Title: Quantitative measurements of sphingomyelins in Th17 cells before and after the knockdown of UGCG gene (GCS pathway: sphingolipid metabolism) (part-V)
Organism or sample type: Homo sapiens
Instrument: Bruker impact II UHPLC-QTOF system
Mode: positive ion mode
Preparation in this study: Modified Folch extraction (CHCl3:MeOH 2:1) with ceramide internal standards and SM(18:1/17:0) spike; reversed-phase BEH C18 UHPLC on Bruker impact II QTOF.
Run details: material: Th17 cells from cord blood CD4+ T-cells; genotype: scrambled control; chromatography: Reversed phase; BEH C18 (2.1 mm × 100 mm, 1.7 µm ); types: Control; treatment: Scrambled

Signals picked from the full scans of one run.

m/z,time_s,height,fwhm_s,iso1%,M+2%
529.329,176,3.5e3,5,80,-
570.417,176,3.0e3,7,-,-
542.423,176,1.1e3,6,-,-
526.392,177,4.1e3,7,32,-
309.201,177,4.0e3,5,-,-
1040.618,177,1.8e3,4,56,-
315.172,177,1.4e3,4,-,-
507.318,177,2.3e3,5,82,-
996.595,177,2.3e3,5,68,22
549.412,177,2.1e3,5,47,-
483.369,177,1.7e3,7,-,-
454.370,177,1.2e3,7,-,-
227.163,177,1.0e3,6,-,-
498.397,178,1.1e3,12,-,-
284.043,178,7.9e2,5,-,-
245.173,178,4.0e3,5,-,-
325.175,178,3.8e3,5,-,-
545.347,178,3.2e3,4,47,-
952.571,178,2.8e3,5,63,27
349.141,178,1.2e3,6,-,-
289.235,178,1.1e3,9,-,-
673.187,178,9.8e2,4,-,-
310.204,178,9.5e2,6,-,-
723.388,178,9.3e2,4,46,-
531.257,178,9.2e2,4,-,-
689.452,178,7.8e2,8,-,-
693.190,179,5.1e3,4,43,94
482.366,179,4.8e3,7,-,-
566.242,179,4.4e3,4,32,50
607.268,179,4.0e3,4,39,41
509.276,179,3.7e3,4,43,-
908.546,179,3.6e3,5,52,21
525.249,179,2.2e3,4,37,-
560.383,179,1.7e3,4,45,-
628.197,179,1.4e3,4,41,62
727.243,179,1.3e3,4,39,91
547.231,179,1.3e3,4,-,-
271.144,179,1.0e3,6,-,-
624.294,179,9.4e2,4,-,-
485.303,179,8.0e2,6,-,-
547.326,179,7.9e2,3,-,-
669.190,179,4.1e3,4,53,87
864.519,179,4.0e3,5,56,17
612.224,179,1.8e3,4,42,51
645.190,179,1.5e3,4,37,107
532.352,179,1.4e3,4,-,-
665.323,179,1.0e3,4,-,-
667.440,179,1.0e3,7,79,-
529.378,179,9.7e2,5,48,-
602.427,179,9.5e2,11,41,-
824.568,179,8.2e2,6,70,-
395.318,179,8.2e2,9,-,-
353.264,179,7.8e2,12,-,-
580.914,179,7.6e2,10,-,-
438.340,180,4.5e3,8,30,-
214.214,180,2.5e3,6,-,-
227.199,180,2.2e3,11,-,-
525.470,180,1.6e3,5,49,-
558.400,180,1.4e3,10,65,-
507.365,180,1.4e3,5,50,-
410.344,180,1.2e3,5,-,-
780.542,180,1.0e3,8,-,-
293.245,180,9.7e2,14,-,-
281.245,180,8.6e2,34,-,-
623.412,180,8.1e2,8,-,-
322.293,180,7.8e2,12,-,-
316.282,180,7.5e2,5,-,-
468.990,180,4.3e3,4,33,64
820.495,180,3.2e3,5,67,21
463.340,180,1.5e3,5,47,-
485.352,180,1.2e3,7,-,-
354.239,180,8.6e2,10,-,-
776.469,181,3.2e3,4,49,19
394.314,181,2.7e3,8,-,-
414.319,181,2.6e3,5,33,-
305.266,181,2.4e3,7,-,-
386.230,181,2.2e3,18,-,-
377.287,181,2.1e3,9,-,-
578.434,181,1.9e3,5,70,-
355.243,181,1.5e3,8,36,-
733.447,181,1.3e3,5,32,-
397.294,181,1.2e3,7,-,-
360.337,181,1.2e3,7,-,-
520.335,181,1.2e3,9,-,-
510.015,181,1.1e3,5,-,-
580.413,181,1.0e3,13,-,-
720.486,181,8.3e2,5,-,-
324.360,181,8.2e2,5,-,-
370.258,181,8.0e2,17,-,-
261.240,181,4.9e3,7,-,-
256.261,181,2.6e3,4,-,-
441.325,181,1.6e3,6,-,-
736.516,181,1.4e3,7,49,-
350.288,181,1.4e3,8,-,-
864.619,181,1.1e3,6,42,-
231.890,181,9.6e2,52,-,-
815.372,181,9.4e2,4,-,-
530.285,181,8.9e2,4,-,-
353.246,181,8.2e2,8,-,-
541.397,181,7.7e2,3,-,-
820.594,182,1.9e3,5,57,-
378.291,182,1.8e3,6,38,-
514.374,182,1.5e3,9,86,-
693.493,182,8.2e2,6,-,-
279.229,182,7.5e2,33,-,-
347.196,182,1.8e3,6,-,-
333.262,182,1.8e3,8,-,-
388.320,182,1.3e3,5,-,-
676.458,182,8.3e2,5,-,-
776.568,183,3.4e3,6,58,14
732.442,183,2.0e3,5,-,-
311.217,183,1.9e3,9,-,-
356.199,183,1.9e3,6,-,-
688.417,183,1.7e3,5,45,-
470.348,183,1.6e3,13,-,-
327.193,183,1.2e3,10,-,-
492.862,183,1.1e3,10,-,-
732.543,183,5.7e3,6,42,17
326.267,183,2.6e3,7,28,-
283.222,183,2.2e3,6,-,-
340.225,183,1.8e3,5,37,-
349.248,183,1.6e3,7,34,-
318.243,183,1.6e3,6,-,-
419.314,183,1.5e3,5,38,-
370.292,183,1.4e3,7,37,-
300.233,183,1.2e3,5,-,-
358.239,183,1.0e3,8,-,-
644.390,183,9.5e2,5,54,-
344.734,183,8.1e2,5,71,-
370.236,184,3.8e3,5,-,-
351.742,184,2.4e3,5,-,-
331.222,184,2.1e3,6,33,-
448.335,184,1.7e3,11,-,-
692.490,184,1.7e3,7,-,-
648.464,184,1.5e3,7,55,-
536.387,184,1.3e3,8,67,-
443.217,184,1.2e3,11,-,-
388.210,184,1.2e3,5,41,-
262.244,184,8.8e2,8,-,-
289.037,184,8.0e2,7,-,-
330.243,185,3.9e3,5,36,9
607.454,185,2.9e3,6,50,-
283.261,185,1.9e3,30,-,-
429.257,185,1.7e3,19,-,-
604.438,185,1.6e3,7,-,-
484.219,185,1.3e3,5,47,-
427.243,185,1.2e3,16,-,-
591.478,185,3.6e3,5,41,-
355.366,185,1.1e3,4,-,-
588.406,185,7.5e2,6,-,-
324.191,186,1.8e3,6,33,-
308.218,186,1.8e3,5,-,-
492.361,186,1.6e3,12,-,-
365.312,186,1.1e3,11,-,-
470.849,186,1.0e3,15,-,-
381.286,186,8.7e2,6,-,-
549.171,186,1.7e3,9,34,-
401.125,186,1.4e3,6,-,-
711.383,186,1.2e3,5,54,-
878.635,186,1.2e3,11,56,-
385.152,186,8.9e2,5,-,-
352.244,187,3.8e3,9,-,-
251.045,187,3.0e3,6,20,-
286.235,187,1.9e3,6,30,-
466.117,187,9.9e2,6,-,-
585.491,187,9.8e2,5,46,-
834.609,187,1.9e3,13,47,-
341.350,187,1.6e3,4,-,-
342.201,187,1.5e3,4,-,-
230.209,187,1.4e3,5,-,-
528.242,187,8.7e2,9,-,-
282.277,187,7.9e2,12,-,-
270.313,188,4.9e3,4,17,-
400.223,188,1.5e3,7,31,-
426.321,188,1.4e3,9,-,-
560.412,188,1.4e3,7,-,-
326.229,188,1.1e3,4,-,-
365.757,188,9.5e2,5,-,-
656.453,188,7.5e2,6,-,-
318.207,188,2.8e3,5,29,-
584.433,188,1.4e3,8,51,-
516.386,188,1.1e3,8,-,-
559.089,188,8.2e2,3,-,-
398.210,189,5.8e3,5,32,-
496.381,189,3.4e3,6,29,-
540.407,189,2.7e3,5,41,-
636.475,189,1.8e3,5,55,-
299.060,189,1.0e3,6,-,-
672.486,189,9.9e2,10,58,-
612.426,189,9.2e2,6,-,-
448.836,189,9.0e2,14,-,-
482.330,189,7.5e2,5,-,-
437.311,189,5.7e3,6,25,11
790.584,189,3.4e3,11,53,14
399.355,189,3.3e3,6,29,-
445.117,189,3.3e3,4,37,27
468.052,189,2.2e3,4,-,-
485.110,189,2.1e3,5,43,32
421.338,189,1.8e3,7,-,-
470.050,189,1.6e3,4,-,-
524.375,189,1.6e3,5,32,-
568.401,189,1.1e3,5,34,-
364.339,189,1.1e3,4,-,-
300.197,189,9.2e2,7,-,-
746.558,190,5.2e3,10,42,-
501.083,190,3.7e3,5,47,38
228.230,190,3.4e3,5,21,-
371.098,190,3.3e3,5,38,23
452.356,190,2.9e3,7,39,-
347.313,190,1.0e3,6,-,-
858.573,190,7.9e2,5,-,-
533.345,190,7.5e2,8,-,-
321.204,190,5.8e3,4,25,-
359.159,190,5.7e3,4,27,11
343.185,190,5.1e3,4,18,-
344.259,190,1.6e3,7,-,-
298.253,190,1.4e3,6,-,-
770.521,190,1.2e3,6,50,-
487.207,190,1.1e3,5,-,-
326.249,190,1.1e3,6,-,-
209.078,190,1.0e3,4,-,-
814.547,190,9.6e2,6,46,-
391.338,190,9.5e2,5,-,-
250.084,190,8.9e2,6,-,-
281.049,190,8.4e2,8,-,-
406.241,191,6.1e3,5,30,-
424.252,191,5.6e3,5,33,13
446.234,191,4.3e3,5,31,16
424.151,191,3.0e3,5,26,59
462.207,191,3.0e3,5,38,26
408.365,191,1.8e3,6,-,-
531.233,191,1.3e3,4,-,-
480.348,191,1.3e3,6,38,-
299.255,191,1.2e3,16,-,-
364.194,191,1.2e3,5,39,-
451.360,191,1.0e3,6,-,-
488.322,191,1.0e3,4,-,-
475.294,191,1.0e3,5,-,-
489.317,191,8.9e2,7,-,-
379.236,191,8.3e2,5,-,-
338.245,191,7.7e2,5,-,-
599.439,191,7.7e2,5,-,-
333.143,191,7.5e2,16,-,-
540.444,191,3.9e3,5,38,-
452.392,191,2.9e3,5,31,-
726.496,191,1.6e3,6,51,-
366.241,191,1.5e3,7,-,-
297.080,191,1.5e3,7,-,-
547.208,191,1.3e3,5,-,-
362.209,191,9.6e2,5,-,-
407.334,192,5.2e3,5,40,10
534.292,192,4.2e3,4,28,13
382.213,192,2.0e3,5,-,-
392.289,192,1.9e3,5,31,-
628.496,192,1.9e3,5,34,-
465.156,192,1.6e3,5,39,62
672.521,192,1.2e3,5,59,-
429.316,192,9.4e2,5,-,-
638.399,192,9.1e2,5,-,-
518.319,192,3.2e3,5,29,22
584.470,192,2.7e3,5,29,-
628.459,192,1.2e3,12,42,-
376.316,192,1.0e3,5,-,-
311.162,193,4.6e3,5,27,-
665.496,193,1.6e3,5,57,-
411.170,193,9.5e2,4,-,-
542.257,193,9.4e2,8,-,-
401.263,193,9.0e2,4,-,-
594.374,193,7.6e2,4,-,-
533.168,193,2.1e3,4,32,61
682.470,193,1.4e3,5,47,-
730.527,193,1.2e3,6,46,-
242.246,193,1.1e3,7,-,-
414.109,193,9.8e2,6,-,-
388.252,193,8.5e2,41,-,-
426.278,193,7.8e2,29,-,-
428.370,194,3.3e3,6,30,-
390.274,194,2.6e3,5,-,-
563.186,194,2.0e3,6,-,-
463.327,194,1.5e3,5,-,-
374.300,194,1.4e3,5,-,-
286.308,194,1.4e3,5,-,-
383.217,194,1.5e3,7,-,-
638.440,194,1.4e3,9,37,-
385.290,194,1.1e3,6,-,-
464.354,194,1.0e3,5,-,-
357.237,194,9.4e2,5,-,-
354.241,194,7.6e2,7,-,-
608.388,195,2.7e3,4,41,-
352.318,195,2.0e3,5,26,-
642.475,195,1.7e3,7,41,-
341.264,195,1.6e3,7,-,-
391.281,195,1.3e3,14,-,-
544.334,195,9.3e2,3,46,-
367.243,195,8.8e2,10,-,-
652.413,195,1.7e3,5,44,-
686.500,195,1.5e3,7,-,-
560.308,195,8.8e2,6,-,-
297.238,196,5.9e3,6,20,-
313.211,196,3.1e3,6,20,-
679.414,196,1.7e3,4,36,-
694.518,196,1.4e3,4,72,-
594.416,196,9.7e2,6,52,-
420.329,197,3.1e3,5,-,-
575.067,197,3.0e3,4,44,61
598.449,197,2.5e3,6,35,-
674.458,197,1.9e3,4,61,-
292.282,197,1.3e3,6,-,-
253.212,197,9.4e2,12,-,-
991.486,197,8.9e2,5,77,-
353.350,197,3.0e3,5,30,-
622.403,197,1.6e3,8,39,-
564.361,197,1.1e3,9,-,-
471.285,197,9.3e2,8,-,-
465.374,197,7.6e2,3,-,-
480.305,198,3.7e3,5,31,-
538.347,198,2.6e3,4,35,-
403.303,198,9.2e2,3,-,-
554.423,198,3.1e3,7,41,-
485.263,198,1.6e3,4,-,-
327.227,198,1.5e3,13,-,-
425.284,198,1.0e3,5,-,-
306.298,198,7.9e2,20,-,-
315.250,199,4.8e3,5,28,-
289.271,199,4.3e3,17,29,-
421.349,199,2.7e3,7,-,-
353.206,199,2.6e3,5,19,-
445.232,199,2.8e3,20,-,-
480.342,199,1.9e3,4,24,-
337.232,199,1.9e3,5,31,-
239.147,199,1.5e3,6,-,-
723.538,199,1.3e3,4,96,-
259.188,199,1.1e3,5,-,-
443.331,199,1.1e3,9,-,-
389.265,199,9.8e2,10,-,-
543.394,199,7.9e2,5,86,-
510.397,200,4.0e3,7,33,-
311.253,200,2.3e3,13,30,-
521.380,200,1.3e3,6,45,-
577.201,200,1.2e3,5,-,-
723.382,200,8.8e2,4,-,-
466.371,201,4.2e3,6,40,-
499.368,201,1.3e3,4,49,-
254.906,201,1.5e3,67,-,-
357.201,201,1.2e3,4,-,-
414.241,201,8.2e2,6,-,-
333.297,202,5.4e3,15,23,-
422.345,202,3.3e3,6,34,-
636.419,202,2.8e3,7,50,-
252.907,202,1.7e3,70,-,-
477.355,202,1.4e3,5,58,-
373.175,202,1.2e3,4,-,-
871.433,202,1.1e3,4,52,-
393.237,202,9.5e2,8,-,-
335.219,202,8.6e2,7,-,-
350.324,202,3.6e3,14,31,-
716.546,202,2.5e3,3,42,-
383.274,202,1.2e3,5,-,-
326.248,202,7.8e2,8,-,-
405.318,203,1.6e3,5,-,-
455.344,203,1.4e3,5,64,-
355.280,203,1.3e3,9,-,-
444.252,203,9.4e2,6,-,-
427.301,203,9.3e2,6,-,-
361.292,203,1.5e3,5,38,-
583.321,203,1.2e3,5,-,-
892.650,203,1.1e3,5,51,-
444.255,203,1.0e3,4,-,-
507.098,203,1.0e3,4,-,-
752.560,203,9.2e2,5,111,-
469.291,204,1.3e3,7,-,-
460.276,204,9.0e2,4,-,-
365.758,204,1.7e3,6,65,-
848.625,204,1.7e3,6,64,-
508.373,204,1.4e3,4,34,-
358.750,204,1.1e3,5,50,-
430.237,204,9.8e2,11,-,-
339.248,204,9.2e2,6,-,-
473.202,204,8.2e2,11,-,-
804.599,205,3.0e3,5,45,15
433.329,205,1.4e3,6,39,-
317.265,205,1.0e3,6,-,-
411.267,205,3.3e3,7,-,-
405.347,205,2.8e3,6,-,-
369.345,205,1.7e3,6,34,-
531.488,205,1.6e3,6,42,-
427.240,205,1.6e3,10,-,-
504.231,205,1.3e3,5,40,-
446.152,205,9.8e2,9,-,-
344.313,205,8.6e2,7,-,-
776.450,205,7.9e2,6,-,-
312.360,206,4.0e3,5,23,-
754.498,206,2.3e3,5,-,-
471.204,206,1.7e3,10,-,-
1082.745,206,1.2e3,4,68,48
414.263,206,1.0e3,8,-,-
699.529,206,1.0e3,4,70,-
777.445,206,1.0e3,6,53,-
426.214,206,9.9e2,6,-,-
513.143,206,8.6e2,10,-,-
